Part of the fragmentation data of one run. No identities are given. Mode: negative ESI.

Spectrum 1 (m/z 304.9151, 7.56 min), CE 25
146.961 (172), 174.956 (999)

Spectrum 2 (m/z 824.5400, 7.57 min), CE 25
83.030 (263), 153.111 (284), 171.103 (765), 216.214 (406), 237.279 (300), 253.218 (503), 254.223 (454), 255.234 (999), 301.219 (505), 302.222 (573), 303.227 (398), 436.027 (455), 764.524 (634)

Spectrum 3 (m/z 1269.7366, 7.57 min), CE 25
94.098 (864), 139.955 (943), 261.191 (894), 980.499 (999)

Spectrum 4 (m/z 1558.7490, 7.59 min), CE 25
76.598 (366), 85.051 (354), 87.008 (653), 161.452 (413), 183.726 (379), 219.839 (337), 254.352 (405), 263.060 (451), 290.088 (999), 312.073 (576), 368.185 (404), 492.455 (413)

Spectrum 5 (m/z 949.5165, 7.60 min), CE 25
202.863 (105), 236.949 (99), 241.014 (262), 279.235 (103), 281.248 (167), 303.232 (107), 310.985 (252), 328.996 (803), 507.666 (101), 516.501 (109), 517.047 (115), 593.229 (168), 857.464 (113), 881.519 (999)

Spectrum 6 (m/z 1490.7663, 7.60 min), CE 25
87.008 (656), 89.023 (96), 100.040 (135), 100.116 (81), 101.024 (155), 115.003 (90), 143.034 (137), 290.090 (999), 304.107 (118), 312.070 (317), 1025.072 (106), 1063.698 (199), 1354.783 (555), 1376.787 (127)

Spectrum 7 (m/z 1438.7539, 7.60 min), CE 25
87.008 (565), 159.821 (292), 213.779 (290), 213.799 (999), 290.089 (903), 306.087 (367), 535.588 (306), 1032.499 (326), 1384.226 (294)

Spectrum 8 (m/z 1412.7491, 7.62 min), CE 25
87.008 (474), 165.950 (167), 171.000 (165), 215.880 (314), 290.089 (999), 872.216 (255), 1354.807 (264)

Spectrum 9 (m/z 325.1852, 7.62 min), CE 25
82.038 (40), 126.905 (57), 138.163 (48), 140.048 (46), 148.971 (46), 189.008 (108), 244.257 (42), 274.070 (45), 325.185 (999)

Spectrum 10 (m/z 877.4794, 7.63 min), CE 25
124.105 (129), 281.250 (999), 327.236 (256), 340.409 (146), 359.076 (139), 375.939 (196), 819.516 (677), 856.435 (186)

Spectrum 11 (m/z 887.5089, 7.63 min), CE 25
152.996 (81), 281.250 (999), 283.245 (117), 301.906 (34), 327.234 (317), 463.229 (30), 819.521 (509)

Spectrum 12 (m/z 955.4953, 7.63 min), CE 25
112.986 (77), 152.996 (149), 255.851 (78), 281.250 (999), 283.244 (125), 327.235 (355), 819.521 (724), 905.879 (94)

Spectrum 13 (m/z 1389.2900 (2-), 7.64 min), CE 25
87.008 (433), 91.556 (185), 100.244 (181), 198.266 (228), 290.090 (885), 383.375 (231), 504.772 (190), 994.279 (213), 1354.794 (999), 1355.790 (672), 1454.699 (236), 1549.779 (246), 2253.047 (310), 2643.448 (249)

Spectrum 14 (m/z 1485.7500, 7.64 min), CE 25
86.958 (839), 391.136 (959), 551.958 (989), 1196.343 (999), 1198.924 (954)

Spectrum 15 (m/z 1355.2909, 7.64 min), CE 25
87.008 (550), 89.024 (88), 100.040 (94), 101.024 (132), 113.024 (102), 119.034 (70), 126.055 (73), 142.051 (96), 143.035 (71), 170.045 (50), 290.089 (999), 291.093 (110), 1063.695 (56), 1064.699 (55)

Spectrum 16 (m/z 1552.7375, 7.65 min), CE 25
656.730 (852), 743.150 (902), 922.290 (811), 1107.295 (999), 1504.026 (859)

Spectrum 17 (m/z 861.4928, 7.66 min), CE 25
133.112 (192), 255.234 (999), 273.267 (216), 327.234 (491), 377.245 (211), 470.930 (218), 565.237 (279), 600.526 (207), 793.501 (999), 803.833 (245)

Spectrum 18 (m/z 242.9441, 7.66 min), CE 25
146.961 (269), 174.956 (999)

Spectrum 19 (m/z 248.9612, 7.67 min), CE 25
112.985 (999), 180.912 (77)

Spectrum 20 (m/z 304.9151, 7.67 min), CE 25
146.961 (173), 174.956 (999)

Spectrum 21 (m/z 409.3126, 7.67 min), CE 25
409.313 (999)

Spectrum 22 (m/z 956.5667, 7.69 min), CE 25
112.984 (87), 281.250 (299), 282.253 (160), 327.234 (180), 328.238 (149), 400.804 (78), 820.527 (519), 956.566 (999)

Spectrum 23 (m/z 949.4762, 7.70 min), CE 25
88.959 (95), 112.984 (101), 236.950 (167), 241.014 (115), 254.960 (164), 281.249 (201), 310.987 (169), 311.779 (100), 328.997 (999), 593.229 (202), 639.240 (104), 745.513 (120), 881.525 (313), 907.114 (100)

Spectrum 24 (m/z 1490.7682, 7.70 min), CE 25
87.008 (592), 290.091 (999), 310.737 (271), 322.042 (292), 331.732 (373), 700.422 (339), 1354.774 (579)

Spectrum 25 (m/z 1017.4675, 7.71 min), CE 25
112.009 (613), 236.948 (805), 305.825 (658), 329.001 (959), 457.199 (744), 593.205 (782), 598.888 (816), 621.229 (945), 925.458 (999), 1002.478 (850)

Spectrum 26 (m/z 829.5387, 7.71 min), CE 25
79.619 (121), 112.985 (999), 397.941 (128), 570.935 (150)

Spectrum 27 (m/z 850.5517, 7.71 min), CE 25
78.958 (641), 112.985 (784), 174.956 (999), 211.244 (686), 249.814 (634), 255.236 (850)

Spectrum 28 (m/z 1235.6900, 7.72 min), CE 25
87.008 (605), 144.967 (202), 263.864 (232), 290.089 (298), 306.084 (999), 328.065 (615), 346.045 (259), 388.060 (281), 872.860 (255), 1097.718 (243), 1167.708 (401), 1189.665 (728)

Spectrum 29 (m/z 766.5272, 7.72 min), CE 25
79.101 (411), 129.126 (330), 132.880 (412), 225.855 (401), 243.198 (999), 255.233 (424), 271.228 (472), 537.738 (477), 706.513 (542)

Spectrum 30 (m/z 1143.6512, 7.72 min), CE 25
96.959 (21), 120.006 (6), 261.932 (7), 301.944 (12), 332.903 (7), 637.623 (7), 921.327 (6), 940.572 (17), 1143.651 (999)

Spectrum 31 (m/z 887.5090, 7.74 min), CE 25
152.996 (119), 229.198 (34), 281.250 (999), 283.243 (232), 327.234 (623), 327.277 (40), 491.282 (46), 819.522 (986)

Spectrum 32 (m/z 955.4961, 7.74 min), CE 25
152.995 (74), 251.235 (66), 278.164 (64), 281.250 (663), 283.245 (146), 301.951 (124), 327.234 (436), 339.690 (64), 654.890 (69), 681.655 (81), 819.523 (999)

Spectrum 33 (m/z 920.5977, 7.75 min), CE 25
89.024 (246), 143.035 (241), 179.056 (312), 301.899 (445), 454.554 (224), 602.699 (235), 645.777 (221), 874.592 (999)

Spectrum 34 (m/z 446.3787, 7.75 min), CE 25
174.956 (153), 216.889 (29), 242.944 (69), 245.064 (20), 446.379 (999)

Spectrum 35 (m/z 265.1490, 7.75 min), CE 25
96.959 (64), 112.985 (234), 186.792 (31), 265.149 (999)

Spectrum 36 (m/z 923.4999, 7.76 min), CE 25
112.985 (999), 180.973 (132), 248.961 (73), 283.242 (32), 327.235 (74), 328.238 (43), 365.670 (35), 739.470 (30)

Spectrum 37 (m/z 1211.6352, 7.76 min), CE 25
87.008 (228), 196.804 (222), 290.088 (305), 337.341 (260), 681.127 (245), 1143.644 (999)

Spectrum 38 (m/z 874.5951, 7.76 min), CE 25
89.024 (595), 101.024 (550), 113.024 (335), 143.034 (247), 161.046 (652), 179.056 (527), 198.922 (202), 221.067 (208), 271.228 (285), 301.953 (298), 532.475 (561), 683.256 (195), 694.530 (315), 874.594 (999)

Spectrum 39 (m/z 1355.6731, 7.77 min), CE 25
87.008 (432), 101.024 (177), 142.050 (189), 182.964 (141), 210.037 (137), 290.087 (999), 415.171 (188)

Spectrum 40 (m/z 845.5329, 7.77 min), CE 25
79.889 (95), 102.956 (800), 112.985 (126), 126.983 (113), 167.824 (103), 283.242 (197), 307.266 (999), 327.235 (380), 395.708 (103), 659.513 (166), 845.522 (287)

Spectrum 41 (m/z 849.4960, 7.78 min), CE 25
146.961 (274), 174.956 (999), 301.897 (32)

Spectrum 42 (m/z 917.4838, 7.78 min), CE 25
146.961 (85), 174.956 (999), 242.944 (113), 301.949 (36)

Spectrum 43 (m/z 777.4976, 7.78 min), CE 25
102.956 (999), 237.258 (48), 355.026 (55), 435.249 (57), 613.240 (55), 650.018 (52), 659.513 (118)

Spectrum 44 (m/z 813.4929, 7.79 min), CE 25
90.878 (210), 119.046 (219), 233.189 (204), 253.217 (962), 281.250 (999), 679.727 (239), 745.504 (685)

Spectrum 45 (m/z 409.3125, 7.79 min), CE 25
94.980 (8), 406.354 (8), 409.313 (999)

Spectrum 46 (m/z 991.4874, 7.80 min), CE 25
100.872 (47), 112.985 (999), 180.974 (197), 193.030 (44), 248.962 (310), 276.829 (43), 403.799 (54), 750.860 (48), 764.611 (53), 798.359 (56), 955.855 (50)

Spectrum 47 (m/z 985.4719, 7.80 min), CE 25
146.961 (52), 174.956 (999), 242.944 (461), 310.932 (49), 554.505 (36)

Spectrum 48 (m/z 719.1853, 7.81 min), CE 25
78.958 (45), 168.043 (183), 659.516 (999)

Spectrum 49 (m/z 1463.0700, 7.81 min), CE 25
78.958 (38), 112.985 (999), 457.788 (34), 659.518 (211), 660.515 (184), 728.487 (32), 1038.443 (32)

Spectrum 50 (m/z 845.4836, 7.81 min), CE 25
78.958 (77), 102.956 (760), 112.985 (82), 170.944 (85), 200.241 (64), 267.233 (90), 271.723 (68), 272.004 (65), 278.075 (71), 283.245 (150), 307.265 (999), 327.235 (255), 523.209 (76), 659.521 (125)

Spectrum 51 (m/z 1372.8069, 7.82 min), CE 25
87.008 (404), 121.878 (175), 211.218 (194), 290.090 (999), 301.954 (190), 424.435 (180), 584.388 (212), 684.961 (197), 691.804 (190), 1372.813 (344)

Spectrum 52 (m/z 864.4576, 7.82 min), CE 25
267.969 (999), 520.203 (220), 523.318 (143), 548.234 (189), 563.377 (154), 864.465 (197)

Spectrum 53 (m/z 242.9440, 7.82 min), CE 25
146.961 (241), 174.956 (999)

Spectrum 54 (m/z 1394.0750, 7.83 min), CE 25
78.958 (37), 168.043 (67), 659.516 (999)

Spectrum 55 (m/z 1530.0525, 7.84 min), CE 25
80.886 (46), 81.181 (40), 85.623 (37), 112.985 (999), 169.226 (41), 180.432 (42), 180.973 (68), 184.549 (44), 444.167 (46), 659.515 (176)

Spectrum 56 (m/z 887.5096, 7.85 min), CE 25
112.985 (77), 149.933 (77), 163.828 (83), 165.023 (88), 231.044 (70), 281.249 (999), 283.244 (164), 327.234 (430), 414.465 (83), 585.820 (91), 782.777 (85), 819.522 (932)

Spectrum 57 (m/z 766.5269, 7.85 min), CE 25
75.979 (82), 104.102 (85), 227.202 (368), 243.197 (999), 255.234 (601), 271.229 (806), 648.905 (90), 660.519 (108), 706.511 (422)

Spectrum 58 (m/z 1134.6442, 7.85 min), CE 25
106.052 (283), 112.985 (999), 232.135 (321), 260.237 (278), 375.975 (298), 999.325 (364)

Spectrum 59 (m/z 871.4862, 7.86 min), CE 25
112.985 (999), 289.278 (152), 308.362 (182), 352.934 (158), 484.274 (167), 659.524 (178), 814.066 (194)

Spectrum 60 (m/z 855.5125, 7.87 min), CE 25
112.985 (999), 180.973 (99), 659.513 (106)

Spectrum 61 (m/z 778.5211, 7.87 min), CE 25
102.956 (139), 123.719 (21), 167.447 (24), 192.542 (18), 564.642 (21), 778.518 (999)

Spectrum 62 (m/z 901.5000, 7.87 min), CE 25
158.978 (999), 170.102 (161), 382.962 (142), 399.042 (139), 404.449 (186), 419.279 (162), 457.029 (153), 707.919 (169)

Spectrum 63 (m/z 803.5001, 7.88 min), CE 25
128.959 (379), 253.219 (601), 281.248 (355), 379.027 (262), 493.719 (283), 659.517 (999), 762.273 (237)

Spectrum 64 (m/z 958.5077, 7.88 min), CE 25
112.985 (999), 180.973 (79), 218.955 (60), 737.369 (58), 748.657 (58), 934.331 (57)

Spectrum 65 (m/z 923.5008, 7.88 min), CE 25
112.985 (999), 180.973 (115), 248.962 (49), 746.881 (32)

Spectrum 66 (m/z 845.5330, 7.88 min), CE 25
102.956 (254), 152.960 (40), 152.996 (91), 241.014 (95), 267.234 (83), 279.235 (81), 283.245 (115), 307.266 (999), 327.234 (265), 384.367 (39), 451.668 (40), 589.438 (36), 845.529 (512)

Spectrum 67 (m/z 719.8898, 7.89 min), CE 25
78.958 (82), 168.043 (256), 659.516 (999), 660.520 (276)

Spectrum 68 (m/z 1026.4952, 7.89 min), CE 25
105.033 (168), 112.985 (999), 223.029 (151), 256.793 (145), 367.985 (181), 391.923 (162), 494.370 (158), 629.659 (176)

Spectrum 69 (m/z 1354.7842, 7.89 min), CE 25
228.830 (866), 362.846 (907), 1222.496 (999), 1243.309 (853)

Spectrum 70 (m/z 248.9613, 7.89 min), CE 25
112.985 (999), 180.910 (84)

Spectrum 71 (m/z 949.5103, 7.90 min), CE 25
152.995 (120), 241.013 (253), 255.235 (165), 281.251 (97), 301.907 (100), 327.236 (109), 328.997 (103), 380.056 (65), 391.228 (158), 553.284 (67), 641.241 (65), 729.503 (72), 745.508 (118), 881.524 (999)

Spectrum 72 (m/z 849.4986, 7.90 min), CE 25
102.956 (89), 146.961 (286), 174.956 (999), 253.218 (829), 254.222 (423), 281.249 (52), 284.247 (44), 301.908 (80), 327.235 (121), 328.238 (98), 414.811 (41), 450.712 (42), 789.530 (321), 804.224 (43)

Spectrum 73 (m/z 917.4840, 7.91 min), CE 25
79.998 (41), 102.957 (67), 112.985 (178), 146.961 (100), 161.129 (45), 174.956 (999), 215.851 (39), 242.946 (79), 301.947 (83), 395.378 (48), 557.152 (47), 594.620 (42)

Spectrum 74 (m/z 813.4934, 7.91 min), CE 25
110.091 (71), 112.985 (151), 253.218 (999), 281.250 (950), 301.901 (236), 318.754 (68), 402.894 (65), 419.015 (88), 745.505 (794)

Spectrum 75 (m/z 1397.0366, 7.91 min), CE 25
168.043 (58), 215.984 (45), 227.203 (77), 429.462 (43), 659.516 (999), 662.479 (61), 691.050 (49), 720.141 (46), 1282.796 (51)

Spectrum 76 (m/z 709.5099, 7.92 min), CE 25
103.066 (74), 168.043 (217), 184.141 (66), 243.145 (83), 548.073 (90), 659.513 (999)

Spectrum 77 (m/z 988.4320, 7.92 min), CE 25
83.998 (47), 104.923 (42), 112.985 (51), 115.152 (40), 146.961 (46), 174.956 (999), 176.042 (42), 242.944 (310), 267.774 (50), 290.062 (47), 301.956 (61), 680.360 (54)

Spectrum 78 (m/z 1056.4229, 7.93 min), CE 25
112.003 (95), 148.193 (78), 149.071 (84), 174.956 (999), 205.800 (107), 242.944 (629), 310.933 (180), 473.317 (96)

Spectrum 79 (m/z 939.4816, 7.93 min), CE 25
87.471 (377), 112.985 (999), 291.508 (486), 892.650 (469)

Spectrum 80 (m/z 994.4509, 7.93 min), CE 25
112.985 (999), 180.973 (261), 248.963 (240), 329.892 (78), 459.396 (76)

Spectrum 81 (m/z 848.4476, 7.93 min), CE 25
102.956 (64), 168.044 (40), 253.218 (999), 283.243 (109), 327.235 (268), 788.527 (285)

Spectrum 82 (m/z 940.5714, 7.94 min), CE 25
93.102 (6), 96.959 (16), 148.153 (5), 301.954 (11), 386.404 (6), 403.060 (7), 763.085 (7), 792.036 (8), 940.572 (999)

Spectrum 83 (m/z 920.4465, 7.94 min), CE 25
146.961 (122), 174.956 (999), 242.944 (87), 291.278 (30), 543.751 (33)

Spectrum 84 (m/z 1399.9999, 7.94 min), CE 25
227.202 (999), 415.930 (45), 418.921 (49), 662.479 (632), 754.200 (49), 1236.890 (46)

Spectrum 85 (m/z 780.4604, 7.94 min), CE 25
102.956 (999), 174.858 (85), 295.831 (77), 502.321 (80)

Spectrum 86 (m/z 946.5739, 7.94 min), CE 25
76.093 (104), 112.985 (999), 240.036 (143), 372.682 (134), 372.776 (118), 832.579 (164)

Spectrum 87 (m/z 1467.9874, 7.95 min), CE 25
112.985 (999), 227.202 (150), 662.479 (138), 1120.513 (87)

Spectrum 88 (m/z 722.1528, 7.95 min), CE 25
227.202 (999), 255.234 (39), 452.280 (43), 662.480 (298)

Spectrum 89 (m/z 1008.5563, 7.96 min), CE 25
271.933 (85), 325.778 (81), 940.571 (999), 942.232 (78), 962.554 (86)

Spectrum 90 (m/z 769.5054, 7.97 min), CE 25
105.035 (400), 122.928 (407), 253.219 (495), 255.235 (786), 277.217 (455), 279.234 (697), 281.249 (543), 540.227 (434), 733.685 (458), 769.511 (999)

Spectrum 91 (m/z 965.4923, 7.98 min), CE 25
105.882 (294), 112.985 (999), 301.900 (501), 463.225 (263), 799.400 (308), 907.532 (511)

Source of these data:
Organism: Homo sapiens
Acquired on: ABI Sciex 6600 TripleTOF
Strain: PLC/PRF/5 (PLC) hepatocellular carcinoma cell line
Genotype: wild type
Material: Cultured cells
Sample: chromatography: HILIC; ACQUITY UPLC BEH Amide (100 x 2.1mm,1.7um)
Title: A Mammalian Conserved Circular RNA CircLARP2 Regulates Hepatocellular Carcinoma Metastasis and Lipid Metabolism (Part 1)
